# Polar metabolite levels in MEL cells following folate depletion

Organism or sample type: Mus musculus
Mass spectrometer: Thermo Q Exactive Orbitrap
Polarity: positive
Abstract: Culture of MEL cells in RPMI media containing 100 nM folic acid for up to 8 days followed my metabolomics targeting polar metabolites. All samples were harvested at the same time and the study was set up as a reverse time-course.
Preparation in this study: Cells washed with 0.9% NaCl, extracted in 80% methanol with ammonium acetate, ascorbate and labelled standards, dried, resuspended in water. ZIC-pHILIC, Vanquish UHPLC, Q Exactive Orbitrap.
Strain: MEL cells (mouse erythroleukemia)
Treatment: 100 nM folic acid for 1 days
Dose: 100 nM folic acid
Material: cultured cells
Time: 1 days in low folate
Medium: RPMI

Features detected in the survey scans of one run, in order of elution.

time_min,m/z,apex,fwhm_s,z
14.95,247.093,7.6e4,93,-
14.97,158.117,6.2e4,265,-
15.05,779.700,7.9e4,4,-
15.10,144.138,1.2e5,329,-
15.12,151.096,9.1e4,266,-
15.15,289.248,1.0e5,262,-
15.15,156.077,9.7e4,182,-
15.15,340.268,6.9e4,285,-
15.15,779.427,6.6e4,9,-
15.37,217.191,7.5e4,266,-
15.43,257.932,6.5e4,15,-
15.47,257.153,8.0e4,8,-
15.52,714.642,1.3e5,8,-
15.60,185.092,5.9e4,250,-
15.60,714.810,5.7e4,18,-
15.67,148.097,7.0e4,266,-
15.80,130.933,6.3e4,224,-
15.82,714.727,7.9e4,18,-
15.90,116.045,6.1e4,39,-
16.30,176.139,6.9e4,75,-
16.35,270.148,6.4e4,51,-
16.50,128.071,6.2e4,257,-
16.60,287.244,2.9e5,66,-
17.01,163.133,5.7e4,250,-
17.13,250.994,5.7e4,50,-
17.23,159.168,8.9e4,124,-
17.49,346.982,7.0e4,174,-
17.61,351.937,1.1e5,148,-
17.64,233.967,8.7e4,177,-
17.67,291.640,5.9e5,3,2
17.67,300.645,1.8e5,3,2
17.76,144.065,1.0e5,272,-
17.76,311.944,5.7e4,155,-
18.01,198.001,1.5e5,162,-
18.04,197.017,2.4e5,149,-
18.04,174.001,8.8e4,128,-
18.04,179.990,6.2e4,190,-
18.14,297.960,6.4e4,100,-
18.16,143.040,6.2e5,169,1
18.16,256.983,5.7e4,148,-
18.42,120.023,8.6e4,125,-
18.42,221.017,5.8e4,235,-
18.44,273.960,1.1e5,115,-
18.44,181.939,8.6e4,27,-
18.44,155.990,7.1e4,149,-
18.44,195.088,5.7e4,254,-
18.49,374.903,1.2e5,127,-
18.49,102.013,8.1e4,136,-
18.52,119.039,1.1e5,109,-
18.52,145.019,6.3e4,122,-
18.54,296.926,1.1e5,47,-
18.62,218.949,8.4e4,31,-
18.62,362.897,6.6e4,17,1
18.69,72.081,2.7e5,91,-
18.77,136.021,6.7e4,271,-
18.79,140.971,5.9e5,19,-
18.79,96.957,8.3e4,34,-
18.82,102.055,7.6e4,229,-
18.84,202.921,5.7e5,51,-
18.84,268.893,3.3e5,50,-
18.84,256.058,6.2e4,5,-
18.86,128.947,6.8e5,13,-
18.86,136.950,1.4e5,16,-
18.86,129.002,1.4e5,6,-
18.86,184.920,7.1e4,12,-
18.89,180.964,3.1e5,16,-
18.89,128.914,2.8e5,7,-
18.89,140.068,1.3e5,9,-
18.89,166.975,1.1e5,9,-
18.89,399.346,5.9e4,4,-
18.91,593.806,1.2e5,4,-
18.91,84.963,1.1e5,10,-
18.91,126.055,1.1e5,182,-
18.91,316.188,9.5e4,4,-
18.91,526.830,8.7e4,3,-
18.91,425.365,8.4e4,7,-
18.91,292.920,8.1e4,3,-
18.91,282.221,6.8e4,6,-
18.91,332.869,6.0e4,9,-
18.91,478.834,6.0e4,4,-
18.91,261.130,8.8e4,7,-
18.93,128.994,4.0e5,6,-
18.93,308.885,3.0e5,47,-
18.93,582.272,2.7e5,62,1
18.93,613.338,1.7e5,6,-
18.93,352.900,9.4e4,9,-
18.93,550.816,8.8e4,9,-
18.93,188.176,8.4e4,20,-
18.93,399.250,6.9e4,4,-
18.93,292.907,6.6e4,7,-
18.93,422.870,6.3e4,9,-
18.93,261.121,6.3e4,10,-
18.96,125.071,1.7e5,316,-
18.96,234.821,1.1e5,7,-
18.96,70.753,8.5e4,7,-
18.96,446.813,8.2e4,7,-
18.96,398.840,6.3e4,11,-
18.98,128.945,2.7e5,13,-
18.98,546.793,1.9e5,32,-
18.98,656.830,1.6e5,6,-
